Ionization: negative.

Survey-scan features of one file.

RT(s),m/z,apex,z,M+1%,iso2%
5,214.825,1.8e1,-,-,-
6,657.513,1.6e1,-,-,-
7,454.660,2.2e1,-,-,-
7,589.565,2.2e1,-,-,-
9,270.859,2.0e1,-,-,-
9,404.700,1.6e1,-,-,-
10,244.854,1.9e1,-,-,-
10,174.892,1.0e1,-,-,-
11,145.894,2.0e1,-,-,-
11,503.598,1.3e1,-,-,-
12,393.816,2.4e1,-,-,-
13,598.608,2.0e1,-,-,-
13,270.855,1.8e1,-,-,-
13,396.821,1.4e1,-,-,-
13,287.768,1.0e1,-,-,-
13,317.758,9.1e0,-,-,-
14,446.668,2.3e1,-,-,-
14,202.891,2.0e1,-,-,-
14,594.589,1.9e1,-,-,-
14,320.748,1.5e1,-,-,-
14,503.705,1.0e1,-,-,-
15,218.825,2.4e1,-,-,-
15,186.882,1.2e1,-,-,-
16,340.848,1.9e1,-,-,-
16,234.859,1.6e1,-,-,-
16,581.559,1.4e1,-,-,-
17,531.686,2.8e1,-,-,-
17,486.672,1.9e1,-,-,-
17,558.622,1.5e1,-,-,-
17,702.521,1.3e1,-,-,-
18,240.858,3.3e1,-,-,-
18,342.838,1.7e1,-,-,-
18,219.814,1.4e1,-,-,-
18,590.566,1.3e1,-,-,-
19,506.600,2.2e1,-,-,-
20,184.884,2.0e1,-,-,-
20,591.560,1.8e1,-,-,-
20,583.575,1.8e1,-,-,-
20,316.773,1.5e1,-,-,-
21,296.789,2.5e1,-,-,-
